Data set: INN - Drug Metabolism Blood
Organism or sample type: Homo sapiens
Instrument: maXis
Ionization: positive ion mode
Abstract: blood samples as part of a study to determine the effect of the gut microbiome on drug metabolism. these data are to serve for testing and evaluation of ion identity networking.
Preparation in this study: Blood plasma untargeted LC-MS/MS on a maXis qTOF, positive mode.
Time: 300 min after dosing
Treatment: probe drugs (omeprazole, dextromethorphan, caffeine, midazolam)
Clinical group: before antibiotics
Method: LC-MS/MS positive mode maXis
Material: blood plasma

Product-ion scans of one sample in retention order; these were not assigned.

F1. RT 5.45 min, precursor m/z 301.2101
301.213   100, 276.261   3, 276.235   3, 259.258   7, 258.249   25, 253.200   4, 150.133   3, 128.147   5, 113.061   4, 98.102   4

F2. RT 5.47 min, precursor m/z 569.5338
569.537   100, 567.410   5, 566.563   8, 566.428   5, 551.520   10, 549.453   5, 493.308   4, 311.309   6, 283.273   5, 282.297   6

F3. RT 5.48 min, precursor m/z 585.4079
582.368   25, 549.326   21, 516.169   21, 432.935   22, 429.164   22, 361.235   100, 337.172   23, 252.994   27, 139.112   26, 111.037   25

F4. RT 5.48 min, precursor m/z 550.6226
550.628   100, 532.001   11, 513.362   14, 411.301   11, 389.763   13, 353.261   18, 233.109   12, 163.166   12, 149.056   12, 134.962   16

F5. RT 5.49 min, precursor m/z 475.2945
420.240   15, 419.230   18, 367.098   11, 363.173   100, 337.074   12, 309.116   11, 307.108   32, 251.050   16, 165.099   14, 115.074   15

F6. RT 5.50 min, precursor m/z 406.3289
406.324   100, 402.243   4, 361.322   8, 360.330   16, 341.415   5, 285.059   6, 200.934   7, 195.117   6, 174.982   5, 138.130   6

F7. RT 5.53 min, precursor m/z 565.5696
565.577   74, 563.422   69, 340.255   13, 339.250   100, 328.339   14, 327.332   40, 310.308   48, 309.325   38, 299.306   36, 282.279   47

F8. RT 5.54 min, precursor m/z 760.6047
757.620   2, 739.353   2, 665.333   2, 607.401   5, 387.988   3, 321.895   2, 247.243   2, 185.072   5, 184.072   100, 166.059   2

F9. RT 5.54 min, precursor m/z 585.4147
585.417   94, 583.819   24, 583.544   35, 583.393   25, 507.285   27, 505.257   23, 361.231   100, 299.145   25, 223.884   24, 80.945   22

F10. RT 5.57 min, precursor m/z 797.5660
794.608   24, 441.261   26, 440.255   43, 439.248   30, 438.200   45, 437.193   100, 185.079   16, 184.071   63, 82.943   11, 80.947   65

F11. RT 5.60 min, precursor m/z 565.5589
565.565   100, 563.428   60, 340.247   24, 339.249   28, 327.331   25, 311.319   22, 310.305   30, 299.306   36, 282.275   37, 281.299   24

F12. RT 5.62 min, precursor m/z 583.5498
583.547   100, 580.294   13, 505.438   13, 361.229   24, 299.135   34, 290.687   14, 255.096   18, 249.953   13, 208.831   14, 184.886   17

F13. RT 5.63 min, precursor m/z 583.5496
583.546   100, 562.437   20, 542.355   20, 519.291   20, 419.253   23, 392.328   27, 361.232   54, 299.136   24, 181.047   21, 133.098   21

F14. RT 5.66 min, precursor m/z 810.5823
808.588   64, 750.523   10, 750.492   6, 749.510   13, 626.528   5, 626.491   6, 625.518   14, 432.679   5, 184.072   100, 146.980   14

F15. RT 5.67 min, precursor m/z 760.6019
760.592   58, 758.585   2, 591.482   2, 531.488   2, 522.353   2, 478.759   2, 339.156   2, 185.074   5, 184.072   100, 125.000   2

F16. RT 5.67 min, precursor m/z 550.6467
547.437   67, 501.792   63, 411.770   83, 339.163   60, 317.938   75, 304.189   100, 298.345   67, 291.884   92, 251.055   58, 154.057   63

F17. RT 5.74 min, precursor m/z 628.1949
373.098   30, 372.100   29, 371.103   100, 359.025   23, 357.068   17, 356.071   25, 355.069   79, 299.061   21, 223.063   64, 207.028   22

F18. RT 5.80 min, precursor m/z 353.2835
353.282   100, 351.237   6, 351.205   8, 338.761   6, 332.892   6, 331.307   20, 323.081   5, 313.298   6, 220.117   5, 118.071   4

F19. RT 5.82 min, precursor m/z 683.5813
651.221   24, 645.191   7, 644.193   22, 643.187   13, 642.202   14, 641.203   31, 519.976   8, 355.284   17, 354.284   35, 353.285   100

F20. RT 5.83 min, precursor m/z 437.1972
437.195   100, 435.309   15, 414.992   6, 385.337   7, 378.165   7, 377.260   6, 242.288   7, 196.105   6, 143.972   8, 80.947   6

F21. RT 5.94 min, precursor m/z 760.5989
740.904   5, 573.389   5, 496.347   7, 487.176   5, 419.425   8, 337.277   4, 256.824   4, 192.912   5, 185.072   5, 184.071   100

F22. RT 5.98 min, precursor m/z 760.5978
760.590   67, 758.566   8, 757.549   4, 566.815   4, 281.024   5, 186.074   4, 185.074   6, 184.072   100, 172.054   5, 125.003   7

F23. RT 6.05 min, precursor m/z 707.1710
707.169   100, 504.107   4, 472.842   4, 433.800   5, 421.723   4, 374.062   4, 371.096   11, 355.083   6, 301.058   7, 281.049   5

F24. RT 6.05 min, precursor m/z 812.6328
810.588   14, 809.592   16, 808.586   14, 722.083   5, 648.549   7, 626.534   5, 625.521   13, 503.726   5, 448.298   5, 184.072   100

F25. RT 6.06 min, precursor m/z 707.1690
707.169   100, 431.082   3, 373.100   2, 371.095   5, 360.028   2, 357.069   3, 355.071   5, 324.985   2, 224.065   2, 223.062   2

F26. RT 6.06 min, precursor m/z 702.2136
446.123   43, 445.117   57, 429.093   51, 372.103   39, 371.103   100, 357.071   24, 355.070   79, 341.016   25, 281.051   26, 223.065   32

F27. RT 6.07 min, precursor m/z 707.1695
707.170   100, 445.117   2, 373.103   2, 372.101   3, 371.102   3, 357.070   3, 355.064   1, 300.054   1, 299.062   2, 80.947   1

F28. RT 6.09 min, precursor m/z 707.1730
707.171   100, 703.546   3, 431.091   4, 375.106   3, 372.099   6, 357.064   4, 356.078   3, 355.073   4, 281.050   5, 98.920   3

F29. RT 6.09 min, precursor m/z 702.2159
445.116   97, 429.100   40, 373.102   48, 371.101   71, 356.067   78, 297.080   37, 285.006   42, 266.994   38, 223.062   100, 191.032   40

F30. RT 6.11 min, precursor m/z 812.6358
810.605   17, 809.596   19, 808.582   16, 751.533   5, 749.515   5, 727.987   5, 625.508   5, 559.504   7, 184.072   100, 146.982   14
